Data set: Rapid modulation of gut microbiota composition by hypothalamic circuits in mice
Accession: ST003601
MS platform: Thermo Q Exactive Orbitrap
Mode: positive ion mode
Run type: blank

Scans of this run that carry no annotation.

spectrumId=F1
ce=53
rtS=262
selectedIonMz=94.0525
     Mass       int
===================
   52.019       450
   55.957       310
   91.999       719
   92.005       999
END

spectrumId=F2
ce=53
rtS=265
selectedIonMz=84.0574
     Mass       int
===================
   53.003       341
   56.050       999
   84.056       658
END

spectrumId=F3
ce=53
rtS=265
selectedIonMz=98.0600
     Mass       int
===================
   57.045        95
   60.907        28
   70.065        40
   78.080        33
   92.001        37
   98.060       999
END

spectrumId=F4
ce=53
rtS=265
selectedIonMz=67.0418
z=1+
     Mass       int
===================
   66.034       999
   67.029       877
END

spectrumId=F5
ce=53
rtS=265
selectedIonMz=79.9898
     Mass       int
===================
   67.266       945
   68.636       999
END

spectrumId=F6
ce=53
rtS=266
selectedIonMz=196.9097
     Mass       int
===================
   50.070       559
   72.937       734
   92.001       999
   92.006       554
  183.211       662
END

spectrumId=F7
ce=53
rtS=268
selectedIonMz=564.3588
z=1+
     Mass       int
===================
   75.984       110
   89.060       264
   92.003       265
   99.953       117
  120.881       138
  176.956       138
  190.832       153
  241.242       132
  424.853       153
  547.330       264
  564.359       999
END

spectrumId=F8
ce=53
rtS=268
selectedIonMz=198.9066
     Mass       int
===================
   72.603       562
   72.633       506
   74.096       568
   74.999       472
   75.228       553
   90.822       509
   92.002       999
   96.265       537
END

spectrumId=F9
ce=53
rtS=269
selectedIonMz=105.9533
     Mass       int
===================
   53.769       738
   54.521       841
   59.242       744
   59.865       779
   59.951       750
   92.002       999
END

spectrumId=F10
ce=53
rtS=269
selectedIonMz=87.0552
     Mass       int
===================
   52.905        71
   57.872        65
   64.532        65
   68.601        81
   87.055       999
END

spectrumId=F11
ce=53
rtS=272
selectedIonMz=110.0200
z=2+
     Mass       int
===================
   67.513       345
   69.045       928
   74.867       479
   76.445       375
   87.004       514
   98.512       620
  104.711       443
  113.964       999
  175.364       396
END

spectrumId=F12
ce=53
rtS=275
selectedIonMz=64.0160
     Mass       int
===================
   64.018       999
END

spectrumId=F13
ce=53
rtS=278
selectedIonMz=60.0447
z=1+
     Mass       int
===================
   60.045       807
   60.081       999
END

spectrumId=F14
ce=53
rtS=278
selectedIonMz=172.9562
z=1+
     Mass       int
===================
   90.903       571
   90.957       510
   92.004       999
  152.150       492
END

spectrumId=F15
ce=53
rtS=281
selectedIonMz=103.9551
     Mass       int
===================
   58.065       324
   60.081       999
   86.060       513
   92.001       598
END

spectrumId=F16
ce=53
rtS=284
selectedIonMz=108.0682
     Mass       int
===================
   52.355       777
   58.110       698
   63.428       730
   66.115       820
   95.400       999
END

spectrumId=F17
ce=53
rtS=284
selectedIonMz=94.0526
     Mass       int
===================
   52.019       824
   63.001       768
   65.663       818
   66.594       761
   79.272       869
   86.730       999
END

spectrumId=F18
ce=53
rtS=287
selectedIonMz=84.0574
     Mass       int
===================
   56.050       999
   84.055       844
END

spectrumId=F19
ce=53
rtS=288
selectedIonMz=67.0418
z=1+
     Mass       int
===================
   50.952       798
   54.651       864
   59.362       999
END

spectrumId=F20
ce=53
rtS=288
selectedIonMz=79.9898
     Mass       int
===================
   57.664       770
   61.181       819
   61.817       999
   62.297       809
   66.048       853
   67.863       989
END

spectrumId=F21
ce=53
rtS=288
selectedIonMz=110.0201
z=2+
     Mass       int
===================
   56.050       583
   63.321       507
   69.045       564
   87.004       850
   92.002       618
   95.792       595
   98.512       999
END

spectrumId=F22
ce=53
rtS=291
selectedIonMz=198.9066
     Mass       int
===================
   54.193       834
   61.592       806
   83.447       904
  119.025       999
END

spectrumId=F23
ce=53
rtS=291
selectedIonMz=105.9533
     Mass       int
===================
   63.933       492
   86.931       540
   88.076       733
   92.003       999
END

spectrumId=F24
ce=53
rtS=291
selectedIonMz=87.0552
     Mass       int
===================
   78.575        95
   87.055       999
END

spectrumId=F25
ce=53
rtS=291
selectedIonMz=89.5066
     Mass       int
===================
   72.045       972
   72.081       999
   78.961       691
END

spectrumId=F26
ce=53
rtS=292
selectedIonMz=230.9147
     Mass       int
===================
   52.473       404
   55.895       421
   68.049       448
   92.002       999
  199.568       499
END

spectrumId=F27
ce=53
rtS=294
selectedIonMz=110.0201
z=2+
     Mass       int
===================
   66.495       436
   69.045       999
   87.004       847
   88.873       493
   98.512       666
  113.964       725
  141.243       500
  152.065       490
END

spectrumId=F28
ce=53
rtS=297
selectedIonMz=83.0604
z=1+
     Mass       int
===================
   83.060       999
END

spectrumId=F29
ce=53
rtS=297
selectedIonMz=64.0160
     Mass       int
===================
   50.054       880
   53.100       922
   55.957       868
   56.256       867
   61.981       999
END

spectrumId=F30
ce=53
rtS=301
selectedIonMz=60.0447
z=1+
     Mass       int
===================
   57.004        21
   57.809        24
   60.045       999
END

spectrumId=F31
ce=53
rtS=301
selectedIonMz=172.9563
     Mass       int
===================
   73.888       347
   90.904       399
   92.002       999
  115.137       398
END

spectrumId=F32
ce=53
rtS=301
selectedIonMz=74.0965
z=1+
     Mass       int
===================
   58.066       999
END

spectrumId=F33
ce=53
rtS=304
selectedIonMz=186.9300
     Mass       int
===================
   62.929       999
  121.967       232
  144.983       165
  145.986       164
  180.945       131
END

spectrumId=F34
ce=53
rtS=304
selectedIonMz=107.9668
     Mass       int
===================
   53.329       599
   64.020       729
   79.781       594
   96.680       758
  100.535       999
END

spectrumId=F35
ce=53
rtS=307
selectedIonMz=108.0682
     Mass       int
===================
   75.050       932
   88.524       999
END

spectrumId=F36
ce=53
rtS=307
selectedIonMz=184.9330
     Mass       int
===================
   52.284       999
   67.322       982
END

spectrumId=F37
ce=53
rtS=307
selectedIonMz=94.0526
     Mass       int
===================
   51.209       227
   53.532       190
   67.098       246
   78.643       235
   92.001       999
END

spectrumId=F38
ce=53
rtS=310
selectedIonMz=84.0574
     Mass       int
===================
   56.050       726
   84.056       999
END

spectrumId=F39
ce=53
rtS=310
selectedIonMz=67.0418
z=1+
     Mass       int
===================
   50.814       908
   52.980       999
   59.972       910
   60.964       981
END

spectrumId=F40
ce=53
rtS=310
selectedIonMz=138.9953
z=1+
     Mass       int
===================
   70.080       253
   93.045       411
   98.060       999
  121.040       604
  123.148       281
END

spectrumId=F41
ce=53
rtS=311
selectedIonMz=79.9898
     Mass       int
===================
   50.197       982
   54.282       829
   54.847       808
   54.895       999
   63.360       923
   69.087       967
END

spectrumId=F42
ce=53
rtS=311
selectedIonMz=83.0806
     Mass       int
===================
   52.319       851
   52.738       904
   60.062       999
END

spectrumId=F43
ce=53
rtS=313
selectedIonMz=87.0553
     Mass       int
===================
   52.067        85
   53.946        79
   62.065        93
   87.055       999
END

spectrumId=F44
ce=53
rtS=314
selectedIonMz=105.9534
     Mass       int
===================
   58.922       588
   69.010       599
   70.065       999
   88.076       873
   92.003       826
END

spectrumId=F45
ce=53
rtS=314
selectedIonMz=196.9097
     Mass       int
===================
   51.525       608
   77.709       779
   81.665       771
   83.145       911
  104.093       730
  120.233       837
  174.534       999
END

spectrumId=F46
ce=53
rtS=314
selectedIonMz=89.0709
     Mass       int
===================
   50.748       278
   70.539       304
   72.016       452
   72.045       999
END

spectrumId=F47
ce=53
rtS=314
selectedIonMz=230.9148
     Mass       int
===================
   67.070       354
   81.071       493
   92.003       999
  212.149       481
END

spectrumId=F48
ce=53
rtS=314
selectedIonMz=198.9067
     Mass       int
===================
   74.097       857
   92.002       999
  187.824       742
END

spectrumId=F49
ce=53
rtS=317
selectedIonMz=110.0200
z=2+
     Mass       int
===================
   52.014       344
   64.581       358
   69.045       873
   87.004       648
   92.009       469
  113.964       999
  149.473       486
  157.088       465
END

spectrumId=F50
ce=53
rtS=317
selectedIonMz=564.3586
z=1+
     Mass       int
===================
   72.993       137
   89.060       287
   92.000       351
   92.006       301
  145.919       131
  255.008       146
  367.751       150
  547.331       187
  564.357       999
END

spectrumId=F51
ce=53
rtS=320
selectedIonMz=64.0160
     Mass       int
===================
   51.336       450
   55.783       492
   64.018       999
END

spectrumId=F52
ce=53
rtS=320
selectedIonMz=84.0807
     Mass       int
===================
   56.050       479
   84.081       999
END

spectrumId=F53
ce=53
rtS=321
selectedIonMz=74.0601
     Mass       int
===================
   56.050       176
   57.070       373
   57.851        35
   58.066        42
   61.236        35
   69.192        39
   74.060       999
END

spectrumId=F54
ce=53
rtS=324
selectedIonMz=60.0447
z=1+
     Mass       int
===================
   53.761        29
   56.052        29
   60.045       999
END

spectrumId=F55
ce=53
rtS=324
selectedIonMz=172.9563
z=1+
     Mass       int
===================
   68.062       335
   77.901       283
   92.003       999
END

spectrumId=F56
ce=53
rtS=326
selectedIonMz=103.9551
     Mass       int
===================
   58.065       725
   60.081       999
   85.958       409
   86.060       735
   86.096       564
   92.004       460
END

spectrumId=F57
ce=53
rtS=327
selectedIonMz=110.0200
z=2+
     Mass       int
===================
   51.814       680
   64.647       783
   69.045       999
   70.065       762
   76.662       657
  107.710       781
END

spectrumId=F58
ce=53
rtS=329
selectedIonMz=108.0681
     Mass       int
===================
   56.309       585
   92.005       999
   93.700       817
  104.720       646
END

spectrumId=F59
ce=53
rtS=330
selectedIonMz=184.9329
     Mass       int
===================
   55.956       671
   61.204       724
   75.513       988
  121.413       787
  142.569       999
END

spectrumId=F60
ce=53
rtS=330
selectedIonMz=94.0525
     Mass       int
===================
   52.019       281
   74.054       236
   84.935       238
   92.005       999
END

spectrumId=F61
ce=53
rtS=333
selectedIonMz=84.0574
     Mass       int
===================
   53.003       470
   56.050       999
   81.976       332
   84.056       687
END

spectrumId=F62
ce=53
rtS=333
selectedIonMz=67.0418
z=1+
     Mass       int
===================
   60.984       999
END

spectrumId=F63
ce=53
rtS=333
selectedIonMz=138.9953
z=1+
     Mass       int
===================
   58.968       227
   60.048       227
   98.060       999
  121.039       364
END

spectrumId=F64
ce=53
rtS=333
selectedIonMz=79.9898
     Mass       int
===================
   54.930       790
   63.186       896
   67.358       999
   74.654       887
END

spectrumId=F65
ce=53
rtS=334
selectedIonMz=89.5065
     Mass       int
===================
   50.898       612
   55.554       801
   55.798       670
   64.489       711
   72.044       999
   72.280       769
   85.564       818
END

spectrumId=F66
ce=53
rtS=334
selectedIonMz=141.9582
     Mass       int
===================
   92.003       354
   93.936       293
  100.076       526
  101.079       999
END

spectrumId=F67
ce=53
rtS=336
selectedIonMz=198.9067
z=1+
     Mass       int
===================
   66.516       524
   70.560       515
   74.097       938
   79.803       462
   92.003       999
   93.148       477
  121.483       534
  137.492       504
  141.392       499
  176.550       502
  189.399       525
  195.123       674
END

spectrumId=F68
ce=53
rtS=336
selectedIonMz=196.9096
     Mass       int
===================
   51.198       567
   59.285       643
   62.681       545
   65.802       607
   83.508       703
   92.004       999
   98.437       628
  192.127       649
END

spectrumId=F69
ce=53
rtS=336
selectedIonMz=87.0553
     Mass       int
===================
   50.672        69
   52.697        67
   53.041        67
   55.845        79
   87.055       999
END

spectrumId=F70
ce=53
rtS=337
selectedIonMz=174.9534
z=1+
     Mass       int
===================
   60.002       571
   92.001       999
   92.006       798
  110.973       762
  120.119       650
END

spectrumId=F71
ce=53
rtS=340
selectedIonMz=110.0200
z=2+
     Mass       int
===================
   69.045       600
   69.577       310
   71.503       259
   72.937       308
   87.004       999
   98.512       618
  113.964       297
  192.442       327
END

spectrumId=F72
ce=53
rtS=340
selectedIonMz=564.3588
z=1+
     Mass       int
===================
   92.001       534
  138.926       126
  192.161       111
  547.332       220
  564.359       999
END

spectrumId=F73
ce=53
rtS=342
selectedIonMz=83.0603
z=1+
     Mass       int
===================
   53.688       134
   83.061       999
END

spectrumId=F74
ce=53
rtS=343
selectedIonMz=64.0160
     Mass       int
===================
   51.877       746
   57.764       749
   59.933       911
   61.522       713
   64.018       999
END
